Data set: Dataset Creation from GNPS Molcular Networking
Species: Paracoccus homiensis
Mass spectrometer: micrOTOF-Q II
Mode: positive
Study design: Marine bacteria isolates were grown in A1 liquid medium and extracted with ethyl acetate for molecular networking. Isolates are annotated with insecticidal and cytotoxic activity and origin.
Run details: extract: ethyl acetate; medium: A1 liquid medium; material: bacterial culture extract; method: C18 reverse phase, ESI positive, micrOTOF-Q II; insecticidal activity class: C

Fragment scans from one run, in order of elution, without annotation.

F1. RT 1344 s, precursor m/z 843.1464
- above 50% of base peak: 392.0435 393.0431 394.0452
- 20-50%: 277.0009 420.0731 421.0767
- 5-20%: 161.0759 261.0078 262.0095 262.9981 277.9997 337.1034 360.0226 362.0048 372.0735 388.0437 422.0697 436.0881 437.0855 509.1956 653.0514 813.3380

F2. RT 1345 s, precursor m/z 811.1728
- above 50% of base peak: 261.0127 404.0950 408.0763 409.0802
- 20-50%: 160.0729 392.0868 405.1027 406.0989 406.1851 410.0806 420.0787 421.0826 653.1017
- 5-20%: 263.1137 269.0854 316.1092 317.1891 422.0853 461.1181 506.1877 518.3190 652.0997

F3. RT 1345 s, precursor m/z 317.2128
- above 50% of base peak: 317.2108
- 5-20%: 95.0413 105.0610 110.0992 131.0838 284.0899 297.2587 298.2716 315.1113
- below 5%: 108.0541 111.1147 113.0611 121.1192 158.0534 280.0385 281.2434 286.1826 287.1073 288.1997 299.0668 301.1909 315.2163

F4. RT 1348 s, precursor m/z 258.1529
- above 50% of base peak: 95.0800 96.0648 106.0575 117.0679 135.0811 141.0617
- 20-50%: 111.0560
- 5-20%: 97.9688 168.8013

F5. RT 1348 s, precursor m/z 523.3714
- above 50% of base peak: 124.9960 130.0595 136.0606 256.0577 259.1159 277.1077 298.1447 337.2623 340.0513 355.2442 373.0962 403.2569 405.1237 409.1877 415.2431 420.1530 461.1666 491.1134 491.2485 505.1607 505.9412 520.9667

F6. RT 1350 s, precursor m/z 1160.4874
- above 50% of base peak: 1160.4816
- 5-20%: 367.1349 453.1712 539.2104 557.2189 625.2462 643.2583 711.2846 712.2864 729.2928 797.3187 815.3294 883.3552 969.3849 1156.5154 1157.5193
- below 5%: 540.2107 730.2987 798.3212 901.3698 987.4037 1155.5214

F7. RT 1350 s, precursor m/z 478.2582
- above 50% of base peak: 284.1651 296.1682 478.2552
- 20-50%: 130.0607
- 5-20%: 92.0505 105.0661 121.1046 146.0598 285.1591 297.1653 303.0408 320.1707 359.1711 441.3145 459.2958 460.2874
- below 5%: 176.0533 183.1064 300.1078 446.1320 447.1149 461.0885

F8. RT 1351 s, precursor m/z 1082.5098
- above 50% of base peak: 1082.5016
- 5-20%: 155.0704 639.2529
- below 5%: 345.1592 367.1380 381.1666 453.1712 467.1785 505.1384 517.2264 522.3497 531.2516 549.2560 553.2086 557.2273 571.2273 625.2608 657.2778 743.3297 897.3572 1065.4695 1066.4841

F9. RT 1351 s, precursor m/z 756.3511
- above 50% of base peak: 377.1600 756.3446
- 20-50%: 345.1621 363.0394 395.1944 420.0667 425.3410 431.1882 463.1908 517.2217 549.2343 603.2686
- 5-20%: 259.1194 281.1005 293.2178 447.3607 481.1945 501.2620 522.0983 623.4102 725.0796 753.4920

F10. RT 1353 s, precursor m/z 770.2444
- above 50% of base peak: 510.2349 770.2369
- 20-50%: 261.0081 420.0775 511.2379 768.2234
- 5-20%: 160.0797 262.0168 263.0066 320.1427 418.0714 421.0795 767.5385
- below 5%: 145.0507 275.0286 319.1422 352.1732 422.0785 478.2368 500.2392 512.2364 768.5117

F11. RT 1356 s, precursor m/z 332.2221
- above 50% of base peak: 289.0994 317.0907
- 20-50%: 271.0850 272.0853 300.1906 318.0912
- 5-20%: 93.0633 95.0771 111.1176 117.0619 130.0657 144.0841 158.0665 290.1021 301.1955 332.2221
- below 5%: 145.0451 253.0805 268.1825 299.1285 303.1191 315.1942

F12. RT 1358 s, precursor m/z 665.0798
- above 50% of base peak: 261.0054 357.0709 420.0713
- 20-50%: 358.0752 388.0466 421.0742 422.0720
- 5-20%: 245.9990 262.0072 262.9998 326.0407 342.0433 359.0638 372.0740 373.0679 405.0763 495.4388 506.0096 523.4742 633.0496 634.0491 663.4210

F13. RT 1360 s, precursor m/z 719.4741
- above 50% of base peak: 575.5008 576.5012
- 20-50%: 577.5104 719.4710
- 5-20%: 280.2630 716.5219 717.5213
- below 5%: 105.0655 291.1045 315.0838 340.2896 353.1797 363.1861 389.2686 439.1796 460.1587 489.3408 575.7629 576.2599 578.4963 700.3325 703.4679

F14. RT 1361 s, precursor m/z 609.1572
- above 50% of base peak: 418.0603 609.1512
- 20-50%: 160.0759 419.0633
- 5-20%: 274.0101 370.0576 420.0596
- below 5%: 161.0816 191.0918 283.0912 322.0590 325.0256 350.1567 351.1595 371.0740 372.0572 386.0376 388.0193 421.0586 450.0750 577.1205 607.4153

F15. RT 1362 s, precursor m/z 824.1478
- above 50% of base peak: 261.0019 405.0667 406.0838 407.0634 420.0661 421.0781
- 20-50%: 160.0730 246.0076 262.0038 277.1725 308.3543 355.0834 363.1190 374.2460 388.0489 390.0476 391.2918 399.0408 408.0689 440.2674 464.1544 796.3798

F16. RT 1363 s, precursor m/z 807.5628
- above 50% of base peak: 365.2088 414.2951 776.4537 794.4536
- 20-50%: 121.0448 323.2067 325.2343 363.1566 366.2142 393.1962 405.0868 427.2494 465.2128 476.1228 486.0294 497.1140 513.2863 566.3409 681.2166 683.3748 790.3611 794.6762

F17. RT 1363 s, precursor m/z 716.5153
- above 50% of base peak: 575.5006
- 20-50%: 576.5069
- 5-20%: 577.5125 716.5233
- below 5%: 95.0809 107.0870 109.0912 121.1022 135.1124 261.0009 280.2585 308.2885 311.2813 339.2882 353.1748 697.3001 697.4656 713.5539 714.1904

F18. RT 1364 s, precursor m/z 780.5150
- above 50% of base peak: 780.5075
- 5-20%: 338.1674 538.2806
- below 5%: 310.1494 323.2018 324.1906 339.1794 355.1593 365.3051 424.2303 425.2267 436.2439 437.2506 438.1774 439.1956 465.3289 466.3154 481.2377 496.2452 539.2903 540.2942 565.4502

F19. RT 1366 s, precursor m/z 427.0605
- above 50% of base peak: 427.0598
- 20-50%: 332.0603 380.0640
- 5-20%: 298.0021 304.0656 311.2893 317.0432 331.0497 333.0613 335.0323 364.0315 378.0447 379.0568 381.0672 412.0275 425.2936
- below 5%: 130.0642 303.0601 318.0830 336.0406 345.0671 369.0154

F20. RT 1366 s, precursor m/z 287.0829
- above 50% of base peak: 285.3386 287.0789
- 20-50%: 93.0656 95.0782 109.0976 119.0798 129.0659 130.1051 143.0868 258.1758 269.1852 273.0971 285.1207
- 5-20%: 121.1161 185.2215 247.9709 268.1315 270.1485 284.3187

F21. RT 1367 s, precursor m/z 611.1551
- above 50% of base peak: 611.1523
- below 5%: 247.0843 260.1085 261.0120 287.0789 302.0950 303.0968 307.1088 308.1053 339.1014 341.0685 381.0826 399.0814 408.0673 409.0810 413.0854 418.0661 429.0806 430.0720 549.1176 609.1512 609.4300

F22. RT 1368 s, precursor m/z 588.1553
- above 50% of base peak: 328.1537
- 20-50%: 261.0021 263.0068 329.1508 340.1562 358.1560 586.3256
- 5-20%: 98.9847 130.0616 262.0070 265.1712 275.1494 292.1179 327.2881 341.1353 504.2793 517.3472 546.0604 554.3305 555.3110 573.3890 585.3553

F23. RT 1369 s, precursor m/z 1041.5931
- above 50% of base peak: 596.3054 1041.5887
- 20-50%: 597.3147
- 5-20%: 120.0844 300.1327 318.1440 336.1613 403.2343 431.2268 446.2855 447.1984 465.2100 550.3023 568.3025 578.2920 598.3173
- below 5%: 364.1710 432.2362 433.2426 466.2103 483.2271 560.2902

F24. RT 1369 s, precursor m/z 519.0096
- above 50% of base peak: 105.0697 117.0646 256.9725 288.1036 290.1037 293.0943 323.1420 398.1048 422.0865 454.0875 456.3026 469.1847 487.1182 499.3351 501.0659 502.1778 517.2603
- 20-50%: 260.1050 265.2184 376.0359 486.0775 488.1582

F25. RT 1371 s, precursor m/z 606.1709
- above 50% of base peak: 261.0100
- 20-50%: 262.0035 263.0016
- 5-20%: 124.0407 263.2259 289.1275 303.1553 307.2668 313.0869 325.1871 332.1396 356.0200 358.1694 384.0984 516.0606 546.0856 570.1157 574.1448 576.1665 590.4155 591.2226 604.3644

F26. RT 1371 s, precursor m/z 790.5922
- above 50% of base peak: 790.5909
- 20-50%: 773.5475
- 5-20%: 96.0454 291.2192 359.2047 389.2648 408.3093 425.3358 456.3547 465.3533 478.1660 495.2960 496.3077 500.1733 525.3924 605.5544 703.6328 756.5241 758.4369 774.3858 774.5670 775.4751

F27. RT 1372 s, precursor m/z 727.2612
- above 50% of base peak: 727.2562
- 5-20%: 117.0565 259.1205 271.0913 293.1972 349.0825 380.0963 394.0390 455.3075 458.3840 469.0846 483.1147 537.4851 612.4144 725.4345
- below 5%: 115.0755 351.1825 367.2837 394.1460 406.0615 453.1206 707.3291

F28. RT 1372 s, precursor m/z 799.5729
- above 50% of base peak: 355.2684 373.2621 374.2779
- 20-50%: 160.0697 261.1049 289.1017 298.0574 335.0997 343.2199 356.2746 485.3443 542.2148
- 5-20%: 109.0874 307.1460 362.2588 403.0966 449.0526 487.2966 522.2834 532.0923 534.1564 556.2155

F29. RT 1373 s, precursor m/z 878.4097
- above 50% of base peak: 266.1044 327.1442
- 20-50%: 107.0828 160.0706 281.0163 298.2721 335.1661 344.2452 346.1866 371.1736 439.1998 448.1932 453.1721 480.3664 495.3192 500.0198 518.2025 539.1962 611.1453 671.2750 700.2718 851.4919

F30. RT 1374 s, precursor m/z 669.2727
- above 50% of base peak: 374.1178 637.2372 638.2415
- 20-50%: 318.2311 495.4339 639.2454
- 5-20%: 113.0038 144.0735 259.0894 261.0917 276.1359 305.0903 319.0675 320.0526 362.1721 375.1471 389.1387 551.4866 554.3176 638.4459 667.2562 667.4850

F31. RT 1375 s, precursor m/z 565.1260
- above 50% of base peak: 261.0071
- 20-50%: 130.0638 262.0096 436.0685
- 5-20%: 124.0310 131.0684 263.0020 264.1426 318.2333 319.2442 437.0466 519.0005 565.1341
- below 5%: 101.0489 273.0957 289.1252 293.1376 327.1829 355.1265 491.1588 548.2159 563.2693

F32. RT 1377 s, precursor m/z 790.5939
- above 50% of base peak: 790.5894
- 20-50%: 773.5648
- 5-20%: 288.1253 291.2177 350.2528 495.2988 523.3748 605.5579 774.5779
- below 5%: 133.0905 318.2280 349.2543 385.2566 407.2784 408.2900 429.2844 447.1436 465.3573 466.1280 555.0830 555.3672 775.5728

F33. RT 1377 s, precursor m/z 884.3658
- above 50% of base peak: 241.0423 261.0036 281.0916 282.0970 291.1772 340.1101 346.0627 351.1046 364.1308 369.1554 370.1711 371.0924 381.1005 392.1353 414.2556 438.0612 458.2297 496.3620 627.2352 687.3621 728.0805 856.2247

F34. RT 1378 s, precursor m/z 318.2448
- above 50% of base peak: 287.0795 316.1199
- 20-50%: 105.0804 109.1115 114.0314 115.0685 121.0968 123.1076 259.0280 288.0853 300.1573 302.2350
- 5-20%: 109.0422 127.0176 131.0670 261.1035 272.2036 280.1375 283.1867 284.0856 299.1051 299.1990

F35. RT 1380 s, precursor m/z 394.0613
- above 50% of base peak: 160.0793 163.1410 258.1134 264.1256 283.0164 329.1829 359.2140 367.2416 392.2910
- 20-50%: 93.0631 113.0097 117.0531 120.0776 143.0581 152.9892 170.0644 252.9908 314.1022 344.0689 357.2722 361.1070 365.0514

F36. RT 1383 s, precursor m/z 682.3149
- above 50% of base peak: 303.1273 389.1611
- 20-50%: 345.1531 431.1870 475.1898 495.4416 665.2737 682.3055
- 5-20%: 155.0772 261.0015 304.1271 327.1430 390.1676 407.1725 432.1942 476.2164 496.4371 517.2295 544.3507 545.1075 561.2179 666.2923

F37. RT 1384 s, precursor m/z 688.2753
- above 50% of base peak: 688.2682
- 20-50%: 281.1047 549.4856
- 5-20%: 343.1120 367.1347 453.1776 550.5005
- below 5%: 280.2725 282.1105 282.2725 340.0079 353.2428 365.2784 401.1257 489.1298 515.1984 601.2227 669.4775 685.5145 686.2444 686.4003 686.5131

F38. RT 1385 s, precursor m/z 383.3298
- above 50% of base peak: 351.1359
- 20-50%: 323.1362 324.3236 352.1365
- 5-20%: 259.0868 260.0912 287.0734 291.1052 319.1059 324.1428 365.3288
- below 5%: 105.0698 109.0976 115.0435 261.0988 275.1101 320.1142 342.0505 347.2719 349.2397 367.2198 381.2140

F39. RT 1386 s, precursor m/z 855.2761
- above 50% of base peak: 408.0615 410.0791 422.0762 544.3336 545.3190 566.2761 727.2162
- 20-50%: 132.0375 196.1345 262.0011 340.2591 375.0886 390.0448 409.0628 421.0796 444.3151 481.2317 495.2273 528.8430 544.2101 597.2739 728.2097

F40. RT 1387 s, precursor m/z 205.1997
- above 50% of base peak: 93.0648 95.0803 105.0688 107.0892
- 20-50%: 108.0912 109.0904 115.0476 121.1029 124.1336 149.1287
- 5-20%: 53.0651 109.8853 116.0784 118.0474 122.1008 123.1180 130.0625 136.1159 159.9257

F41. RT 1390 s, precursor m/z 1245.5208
- above 50% of base peak: 1245.5149
- 5-20%: 1242.5581
- below 5%: 155.0722 453.1728 539.2130 557.2222 625.2454 643.2566 711.2741 712.2869 729.2927 797.3193 798.3138 815.3274 883.3562 884.3613 901.3722 969.3865 987.4023 1055.4342 1241.5602 1243.5698

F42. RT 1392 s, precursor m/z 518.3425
- above 50% of base peak: 518.3385
- 5-20%: 380.2921 394.3101 395.3200 414.3020 454.3325 482.3617 483.3681 486.9816
- below 5%: 95.0765 104.1037 130.0588 288.0881 328.1470 366.2735 381.2942 396.3249 415.2987 440.3433 455.3346 504.3455 516.3111

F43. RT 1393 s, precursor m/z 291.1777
- above 50% of base peak: 275.1077
- 20-50%: 91.0509 103.0485 115.9570 118.0606 119.0785 126.0248 133.0838 171.1172 256.1604 275.2411 289.1449
- 5-20%: 108.0876 146.0939 149.0302 223.9879
- below 5%: 252.0500

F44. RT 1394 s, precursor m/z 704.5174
- above 50% of base peak: 704.5140
- 20-50%: 687.4899
- 5-20%: 119.0856 266.1779 273.2267 305.0765 311.2025 343.1382 359.2346 367.2651 385.1940 393.2569 407.2289 436.1766 438.3219 517.3242 530.2610 552.4972 561.4873 656.2283 688.4734 702.3848

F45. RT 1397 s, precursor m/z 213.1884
- above 50% of base peak: 95.0808 107.0822
- 20-50%: 93.0665 97.0690 105.0655 109.0976 111.0741 115.0587
- 5-20%: 98.0630 101.0525 112.0358 113.0723 117.0650 121.1064 122.1058 123.1147 125.0981 135.1101 141.1460 142.0769 144.1094 211.1586

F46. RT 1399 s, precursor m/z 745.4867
- above 50% of base peak: 379.1968
- 20-50%: 105.0682 361.1846 362.1731 380.2033 745.4869
- 5-20%: 256.2599 275.1270 323.0989 343.1440 364.1621 367.3016 407.2046 421.2441 429.1845 433.2402 479.2856 495.3622 679.1955 714.1198 742.2977 743.4927

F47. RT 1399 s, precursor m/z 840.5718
- above 50% of base peak: 392.0457 840.5742
- 20-50%: 160.0766 261.0009 277.0006 327.1598 345.1629 420.0786 468.2934 507.1302 517.2061 526.1598
- 5-20%: 352.1362 372.0808 377.0162 377.1631 408.0812 458.2508 463.1748 464.1849 545.3514 824.5148

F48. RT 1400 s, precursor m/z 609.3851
- above 50% of base peak: 105.0681
- 20-50%: 338.2633
- 5-20%: 106.0844 121.0646 261.0055 293.2004 295.1830 331.1285 339.2151 343.1663 355.1937 373.2191 380.3405 397.3875 401.1448 557.4291 577.2761 580.0984 592.2029 592.3385 606.4426 607.3735

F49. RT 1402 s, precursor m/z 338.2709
- above 50% of base peak: 109.0949 132.0540 133.0933 139.1032 252.0247 277.0917 284.1806 293.0682 294.1782 301.2236 302.2117 303.2422 319.0769 322.2284
- 20-50%: 103.0916 105.0660 107.1020 217.7932 273.2092 319.2283 321.2483 336.1954

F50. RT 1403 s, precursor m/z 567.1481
- above 50% of base peak: 105.0684
- 20-50%: 107.0832 117.0623 160.0714 261.0118 274.9732 288.9997 338.2623 408.0667 565.2592
- 5-20%: 109.0986 132.0410 145.0456 288.1289 290.2847 293.1233 324.1971 332.1050 339.2477 422.1554 550.3563 565.3989

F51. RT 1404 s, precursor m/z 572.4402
- above 50% of base peak: 555.4089 572.4339
- 20-50%: 415.2511 556.4123
- 5-20%: 133.0818 273.2343 371.2278 416.2610 467.3613 557.4194
- below 5%: 117.0891 265.1627 283.1682 309.1836 327.1922 353.2061 361.2964 397.2396 412.3129 423.3258 428.1308 511.3853

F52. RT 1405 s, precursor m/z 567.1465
- above 50% of base peak: 105.0681
- 20-50%: 160.0722 261.0040
- 5-20%: 99.0044 103.0483 115.0397 117.0542 277.1534 287.1269 287.9479 295.0672 307.2713 327.1982 338.2628 339.2610 355.2283 373.2102 406.0670 413.1570 457.2630 552.4237 565.3597

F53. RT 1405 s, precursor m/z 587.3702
- above 50% of base peak: 344.0379 392.0458
- 20-50%: 105.0730 297.0462 329.0149 393.0462
- 5-20%: 95.0826 106.0727 298.0597 312.0170 314.0017 317.2753 319.2339 330.0178 345.0480 346.0352 377.1852 394.0466 395.0426 429.2315 569.3958 585.3555

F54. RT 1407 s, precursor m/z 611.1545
- above 50% of base peak: 611.1501
- below 5%: 247.0890 259.1062 275.1085 287.0699 289.0909 291.1221 293.1799 305.1008 307.1108 315.1324 334.1126 338.2709 339.2594 341.1956 353.1986 414.0191 429.0716 447.0980 459.0876 489.1018 609.4282

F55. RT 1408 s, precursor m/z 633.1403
- above 50% of base peak: 315.1108 427.1375 441.3177 493.3798 585.1262 631.1094 631.3904
- 20-50%: 130.0550 316.2710 338.2675 353.0758 355.1191 393.0637 415.0949 420.0721 459.0693 471.1042 493.1213 551.1334 586.1400 601.1813 630.3889

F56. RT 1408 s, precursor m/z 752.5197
- above 50% of base peak: 752.5107
- 20-50%: 735.4915
- 5-20%: 736.5032
- below 5%: 133.0821 277.2240 291.0930 306.1042 307.1204 316.2840 374.1349 379.2825 387.2199 405.2020 425.2091 427.2761 434.1344 435.1589 452.3057 453.3156 463.2018 750.1682 750.5319

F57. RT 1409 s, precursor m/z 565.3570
- above 50% of base peak: 105.0669
- 5-20%: 106.0742 130.0659 291.1173 293.1793 536.3902 563.3906
- below 5%: 107.0736 120.0395 121.0597 133.0917 259.1165 263.1540 273.1024 289.1665 294.1619 338.1742 362.0186 434.1496 503.2185 515.4291 547.3192

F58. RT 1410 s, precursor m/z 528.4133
- above 50% of base peak: 511.3826
- 20-50%: 371.2267 512.3896 528.4089
- 5-20%: 133.0845 273.2407 283.1765 423.3238 513.3843
- below 5%: 117.0928 131.0625 141.1600 177.1194 274.2398 309.1917 327.2061 328.2080 353.2249 372.2207 379.3094 467.3636 526.3158

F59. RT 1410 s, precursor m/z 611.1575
- above 50% of base peak: 611.1516
- below 5%: 247.0877 259.0746 276.1169 289.0953 307.1044 324.0909 333.1207 334.1324 339.1021 371.0761 400.1078 414.0359 417.0673 429.0692 430.0828 443.0728 447.0828 473.1031 491.0609 501.0825 609.4235

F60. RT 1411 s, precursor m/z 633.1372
- above 50% of base peak: 633.1309
- below 5%: 261.0089 271.0942 289.1058 293.2016 305.1610 311.0730 315.1143 317.1284 329.0843 330.0874 393.1353 397.2446 420.0761 445.1021 453.0984 472.1615 493.3934 494.3915 573.1119 585.1179 631.1759

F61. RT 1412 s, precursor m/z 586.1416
- above 50% of base peak: 392.0414
- 20-50%: 344.0405 393.0482 394.0386
- 5-20%: 268.0437 297.0464 298.0527 312.0190 329.0150 330.0226 345.0402 346.0186 586.1464
- below 5%: 95.0449 264.0601 266.0765 295.0261 301.1369 367.2355 394.2241 431.1358 584.3357

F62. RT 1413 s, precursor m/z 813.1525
- above 50% of base peak: 813.1469
- 5-20%: 261.0084 291.1120 292.1131 307.1058 308.1114 309.1226 355.2596 493.1163 551.1266 552.1404 553.1270 554.1537
- below 5%: 245.0296 249.1153 262.0088 263.0009 290.1104 494.1129 571.1285 781.5736 799.5801

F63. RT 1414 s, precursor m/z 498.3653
- above 50% of base peak: 103.0363
- 20-50%: 105.0646 295.1744 307.2617 341.1825 481.3288
- 5-20%: 120.0416 121.0830 273.1403 273.2435 279.1188 303.0256 339.2389 340.9510 342.1760 343.1412 355.2979 356.2838 417.3808 447.3256 482.3342 483.3467
